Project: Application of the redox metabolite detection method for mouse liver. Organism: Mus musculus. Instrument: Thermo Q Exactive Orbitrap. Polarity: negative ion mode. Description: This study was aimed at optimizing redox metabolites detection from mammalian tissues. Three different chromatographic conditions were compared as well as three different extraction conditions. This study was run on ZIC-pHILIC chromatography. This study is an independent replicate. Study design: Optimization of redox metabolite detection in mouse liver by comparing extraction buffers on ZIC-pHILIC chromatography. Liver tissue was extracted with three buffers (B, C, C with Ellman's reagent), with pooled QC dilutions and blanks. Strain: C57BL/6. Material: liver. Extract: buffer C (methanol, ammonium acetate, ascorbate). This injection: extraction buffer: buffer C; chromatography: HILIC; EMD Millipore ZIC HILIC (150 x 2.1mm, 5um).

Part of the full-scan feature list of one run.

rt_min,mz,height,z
19.48,654.786,3.3e4,-
19.48,402.873,3.2e4,-
19.48,116.072,2.6e4,-
19.48,145.124,2.3e4,-
19.50,652.791,8.8e4,-
19.50,609.790,5.4e4,-
19.50,272.922,4.8e4,-
19.50,874.704,4.6e4,-
19.50,878.712,2.9e4,-
19.50,826.734,2.8e4,-
19.50,173.082,2.7e4,-
19.50,232.925,2.6e4,-
19.50,199.098,2.3e4,-
19.53,439.863,6.9e4,-
19.53,735.752,4.9e4,-
19.53,333.899,3.0e4,-
19.53,131.071,2.7e4,-
19.53,928.688,2.5e4,-
19.53,370.889,2.4e4,-
19.53,492.845,2.4e4,-
19.53,704.777,2.2e4,-
19.55,368.885,4.3e4,-
19.56,453.850,8.3e4,-
19.56,246.942,4.3e4,-
19.56,113.061,2.8e4,-
19.56,739.762,2.6e4,-
19.56,787.403,2.5e4,-
19.57,682.771,4.7e4,-
19.58,505.834,5.1e4,-
19.58,768.739,4.1e4,-
19.58,117.056,2.2e4,-
19.58,508.836,2.2e4,-
19.58,154.087,2.2e4,-
19.61,556.807,6.8e4,-
19.61,348.388,6.7e4,-
19.61,864.724,6.6e4,-
19.61,754.088,5.9e4,-
19.61,576.803,5.5e4,-
19.61,821.722,4.7e4,-
19.61,944.027,4.2e4,-
19.61,792.746,3.4e4,-
19.61,686.781,3.2e4,-
19.61,947.684,3.2e4,-
19.61,878.214,3.1e4,-
19.61,684.781,2.9e4,-
19.61,93.019,2.8e4,-
19.61,852.719,2.5e4,-
19.61,895.706,2.4e4,-
19.61,159.066,2.4e4,-
19.61,578.814,2.4e4,-
19.61,240.950,2.3e4,-
19.63,598.810,2.9e4,-
19.63,802.740,9.4e4,-
19.63,970.687,5.3e4,-
19.63,788.737,4.9e4,1
19.63,101.981,3.6e4,-
19.63,150.002,2.7e4,-
19.63,116.035,2.6e4,-
19.63,843.728,2.5e4,-
19.63,737.763,2.4e4,-
19.63,164.964,2.4e4,-
19.63,284.268,2.3e4,-
19.66,80.012,8.8e4,-
19.66,526.828,6.5e4,-
19.66,368.384,6.3e4,-
19.66,983.677,5.9e4,-
19.66,719.767,4.4e4,-
19.66,348.888,4.2e4,-
19.66,772.250,3.6e4,-
19.66,105.936,2.8e4,-
19.66,508.836,2.6e4,1
19.66,145.014,2.4e4,-
19.66,568.814,2.4e4,-
19.66,169.123,2.4e4,-
19.68,394.965,1.7e5,1
19.68,897.709,1.2e5,-
19.68,666.282,5.6e4,-
19.68,134.986,5.2e4,-
19.68,732.095,5.1e4,-
19.68,894.703,4.1e4,-
19.68,484.851,2.8e4,-
19.68,195.051,2.4e4,-
19.68,207.953,2.4e4,-
19.68,547.827,2.4e4,-
19.68,614.803,2.3e4,-
19.68,651.794,2.3e4,-
19.68,166.023,2.3e4,-
19.70,613.301,4.0e4,2
19.71,401.370,7.7e4,-
19.71,386.881,6.7e4,-
19.71,758.759,5.8e4,-
19.71,966.017,4.8e4,-
19.71,719.266,4.8e4,-
19.71,739.262,4.5e4,-
19.71,845.230,3.7e4,-
19.71,560.317,3.6e4,-
19.71,419.867,2.5e4,-
19.71,93.019,2.3e4,-
19.71,130.051,2.3e4,-
19.73,314.900,2.8e4,-
19.73,771.748,2.1e5,1
19.73,844.728,1.5e5,-
19.73,877.713,1.3e5,-
19.73,908.708,8.8e4,-
19.73,838.062,8.1e4,-
19.73,860.052,6.1e4,-
19.73,666.783,4.5e4,-
19.73,633.797,3.7e4,-
19.73,683.777,2.6e4,-
19.73,694.767,2.2e4,-
19.75,579.812,7.4e4,1
19.75,683.443,5.7e4,-
19.76,156.943,1.1e5,-
19.76,96.988,1.0e5,-
19.76,767.418,4.8e4,-
19.76,480.853,3.1e4,-
19.76,878.215,3.0e4,-
19.76,739.763,2.6e4,-
19.76,102.990,2.6e4,-
19.76,947.683,2.5e4,-
19.76,163.964,2.2e4,-
19.76,154.087,2.2e4,-
19.78,696.774,2.7e4,-
19.78,791.744,2.0e5,-
19.78,470.839,4.2e4,-
19.78,792.246,3.8e4,-
19.78,787.403,2.2e4,-
19.78,149.010,2.2e4,-
19.81,950.692,8.4e4,-
19.81,789.408,7.1e4,-
19.81,825.732,7.1e4,-
19.81,686.281,4.6e4,-
19.81,715.756,4.4e4,-
19.81,841.719,4.4e4,-
19.81,825.230,4.1e4,-
19.81,633.297,4.0e4,-
19.81,515.831,3.2e4,-
19.81,507.836,3.2e4,-
19.81,141.019,3.0e4,-
19.81,560.818,2.5e4,-
19.83,873.383,1.1e5,-
19.83,895.373,5.5e4,-
19.83,277.925,3.5e4,-
19.83,800.732,2.8e4,-
19.83,951.194,2.4e4,-
19.85,229.935,4.7e4,-
19.86,401.871,9.9e4,-
19.86,394.966,5.8e4,-
19.86,662.772,4.6e4,-
19.86,878.711,3.3e4,-
19.86,123.009,2.2e4,-
19.88,105.936,2.8e4,-
19.88,117.929,2.2e4,-
19.91,885.700,3.7e4,-
19.91,183.103,2.4e4,-
19.93,673.770,8.0e4,-
19.93,620.786,7.1e4,1
19.93,693.765,6.7e4,-
19.93,799.730,6.1e4,-
19.93,640.782,5.9e4,-
19.93,726.751,5.3e4,-
19.93,832.716,4.8e4,-
19.93,852.715,3.8e4,-
19.93,905.695,3.8e4,1
19.93,350.892,2.7e4,-
19.93,166.041,2.6e4,-
19.93,690.758,2.6e4,-
19.95,567.803,3.8e4,-
19.96,779.735,6.7e4,-
19.96,946.671,6.6e4,-
19.96,668.765,4.6e4,1
19.96,746.747,4.3e4,-
19.96,754.735,3.0e4,-
19.96,807.718,2.7e4,-
19.96,303.903,2.2e4,-
19.98,681.756,3.6e4,-
19.98,408.855,1.6e5,-
19.98,628.773,1.5e5,1
19.98,355.873,1.5e5,-
19.98,840.706,1.1e5,-
19.98,375.869,1.0e5,1
19.98,734.738,9.3e4,-
19.98,648.768,4.3e4,1
19.98,701.751,3.7e4,-
19.98,787.723,3.3e4,-
19.98,564.794,3.3e4,-
19.98,587.798,3.3e4,-
19.98,494.832,2.9e4,-
19.98,458.831,2.5e4,-
19.98,860.703,2.5e4,-
19.98,461.837,2.4e4,-
19.98,511.811,2.3e4,-
19.98,168.013,2.3e4,-
19.98,531.806,2.2e4,-
20.00,456.835,1.7e5,-
20.00,522.806,1.2e5,-
20.01,562.800,9.8e4,-
20.01,689.743,3.4e4,-
20.01,962.643,3.3e4,-
20.01,636.760,3.1e4,-
20.01,584.791,2.9e4,-
20.01,656.755,2.9e4,1
20.01,539.793,2.9e4,-
20.01,383.857,2.8e4,-
20.01,405.847,2.7e4,-
20.01,575.789,2.5e4,-
20.01,107.050,2.5e4,-
20.01,312.876,2.4e4,-
20.03,750.714,5.5e4,-
20.03,856.679,5.4e4,-
20.03,352.866,2.6e4,-
20.03,413.834,2.5e4,-
20.03,342.884,2.3e4,-
20.03,469.824,2.3e4,-
20.03,450.817,2.2e4,-
20.05,424.829,6.8e4,1
20.05,363.860,5.5e4,-
20.05,372.861,3.0e4,-
20.05,684.741,2.4e4,-
20.06,538.780,9.5e4,-
20.06,644.746,9.4e4,-
20.06,578.774,6.6e4,-
20.06,766.688,5.0e4,-
20.06,206.911,4.6e4,-
20.06,872.652,4.0e4,-
20.06,328.889,3.7e4,-
20.06,388.868,2.9e4,-
20.06,173.082,2.6e4,-
20.08,472.809,1.2e5,-
20.08,410.825,2.2e4,-
20.08,178.934,1.2e5,-
20.08,554.755,8.4e4,-
20.08,660.720,6.1e4,-
20.08,594.747,4.0e4,-
20.08,371.847,3.8e4,-
20.08,652.733,2.9e4,-
20.08,485.798,2.7e4,-
20.08,92.025,2.6e4,-
20.08,441.817,2.5e4,-
20.08,114.020,2.4e4,-
20.08,421.820,2.4e4,-
20.08,501.772,2.4e4,-
20.08,490.780,2.4e4,-
20.08,596.744,2.3e4,-
20.08,391.843,2.3e4,-
20.08,426.799,2.2e4,-
20.10,676.696,4.6e4,-
20.11,448.790,1.7e5,-
20.11,488.783,9.1e4,-
20.11,222.924,5.4e4,-
20.11,440.803,4.6e4,1
20.11,610.723,4.6e4,-
20.11,238.889,3.7e4,-
20.11,450.788,3.0e4,-
20.11,509.759,2.3e4,-
20.11,93.019,2.3e4,-
20.11,111.045,2.2e4,-
20.11,344.853,2.2e4,-
20.13,570.729,6.2e4,-
20.13,328.850,3.5e4,-
20.13,140.940,3.3e4,-
20.13,216.931,3.0e4,-
20.13,282.903,2.9e4,-
20.13,155.071,2.9e4,-
20.13,97.030,2.5e4,-
20.13,154.087,2.2e4,-
20.15,504.756,6.8e4,-
20.15,692.670,4.3e4,-
20.15,384.816,4.0e4,-
20.16,382.818,1.8e5,-
20.16,344.824,6.3e4,-
20.16,586.703,5.7e4,-
20.16,262.878,5.4e4,-
20.16,708.643,4.7e4,-
20.16,626.697,4.2e4,-
20.16,814.609,3.0e4,-
20.16,201.113,2.3e4,-
20.16,304.870,2.2e4,-
20.16,830.583,2.2e4,-
20.18,642.671,2.6e4,-
20.18,588.701,2.5e4,-
20.18,398.792,1.7e5,-
20.18,464.764,1.6e5,1
20.18,182.931,1.1e5,-
20.18,520.730,7.4e4,-
20.18,93.019,3.4e4,-
20.18,724.618,2.7e4,-
20.18,506.754,2.7e4,-
20.20,564.722,2.4e4,-
20.21,480.738,1.4e5,-
20.21,602.677,6.2e4,-
20.21,522.728,3.2e4,-
20.21,298.877,2.9e4,-
20.21,166.041,2.6e4,-
20.21,116.035,2.4e4,-
20.23,394.966,6.1e4,-
20.23,400.790,5.3e4,-
20.23,124.007,4.8e4,-
20.23,846.558,2.8e4,-
20.23,360.837,2.5e4,-
20.23,145.014,2.4e4,-
20.25,482.736,4.7e4,-
20.26,538.702,3.8e4,-
20.26,604.675,3.6e4,-
20.26,740.591,3.4e4,-
20.26,660.641,2.9e4,-
20.26,658.644,2.5e4,-
20.28,878.505,3.1e4,-
20.28,856.522,2.5e4,-
20.28,169.098,2.3e4,-
20.31,618.652,6.8e4,-
20.31,580.696,3.7e4,-
20.31,620.650,3.6e4,-
20.31,238.898,2.4e4,-
20.33,718.609,3.0e4,-
20.33,145.123,2.2e4,-
20.36,596.669,6.7e4,-
20.36,94.030,2.4e4,-
20.38,496.712,1.7e5,-
20.38,220.147,2.9e4,-
20.41,756.567,4.1e4,-
20.41,598.667,3.5e4,-
20.41,93.019,3.0e4,-
20.41,112.999,2.4e4,-
20.44,552.678,6.2e4,-
20.44,116.955,3.8e4,-
20.44,894.479,3.4e4,-
20.46,151.077,2.3e4,-
20.46,890.467,2.3e4,-
20.49,912.451,2.5e4,-
20.49,116.072,2.5e4,-
20.49,696.595,2.4e4,-
20.51,162.954,2.5e4,-
20.51,538.728,2.2e4,-
20.51,207.139,2.2e4,-
20.54,162.948,1.3e5,-
20.54,200.904,9.5e4,-
20.54,498.710,7.4e4,-
20.54,117.963,6.0e4,-
20.54,774.539,4.3e4,-
20.54,298.862,4.1e4,-
20.54,874.495,4.1e4,-
20.54,910.453,3.9e4,-
20.54,570.651,3.6e4,-
20.54,116.964,3.5e4,-
20.54,736.581,3.4e4,-
20.54,116.955,3.2e4,-
20.54,174.017,2.2e4,-
20.56,74.968,1.1e5,-
20.56,392.785,4.3e4,-
20.56,752.557,3.5e4,-
20.56,516.682,2.8e4,-
20.56,174.924,2.5e4,-
20.56,93.019,2.2e4,-
20.56,616.641,2.2e4,-
20.59,394.966,1.6e5,-
20.59,612.644,9.3e4,-
20.59,156.914,8.4e4,-
20.59,118.964,5.0e4,-
20.59,134.970,4.5e4,-
20.59,218.914,3.9e4,-
20.59,554.677,3.9e4,-
20.59,260.906,3.1e4,-
20.59,574.686,2.7e4,-
20.61,634.626,8.5e4,1
20.61,650.600,8.3e4,-
20.61,338.816,6.9e4,-
20.61,254.872,6.5e4,-
20.61,568.653,6.3e4,-
20.61,97.984,4.9e4,-
20.61,772.540,4.6e4,-
20.61,750.559,4.4e4,-
20.61,116.955,3.3e4,-
20.61,888.471,2.9e4,-
20.61,788.515,2.5e4,-
20.61,434.737,2.2e4,-
20.63,512.686,2.0e5,1
20.64,294.826,1.6e5,-
20.64,436.774,9.3e4,-
20.64,614.643,5.2e4,-
20.64,240.857,3.9e4,-
20.64,872.496,3.8e4,-
20.64,790.513,2.9e4,-
20.64,754.559,2.8e4,-
20.64,141.974,2.7e4,-
20.64,378.770,2.5e4,-
20.66,172.926,1.2e5,-
20.66,432.738,8.7e4,-
20.66,458.757,3.5e4,-
20.66,221.155,2.8e4,-
20.66,896.478,2.4e4,-
20.68,476.729,3.6e4,-
20.69,376.772,1.5e5,-
20.69,652.598,5.8e4,-
20.71,474.731,8.7e4,-
20.71,394.965,8.2e4,-
20.71,96.977,4.8e4,-
20.71,734.583,4.1e4,-
20.71,116.955,3.3e4,-
20.71,224.166,3.2e4,-
20.71,93.019,2.5e4,-
20.74,514.684,1.0e5,-
20.74,438.772,3.5e4,-
20.74,536.729,3.0e4,-
20.74,296.824,2.4e4,-
20.79,416.764,6.9e4,-
20.79,93.019,2.3e4,-
20.81,97.029,2.2e4,-
20.86,718.609,2.5e4,-
20.89,232.905,3.1e4,-
20.89,674.620,2.3e4,-
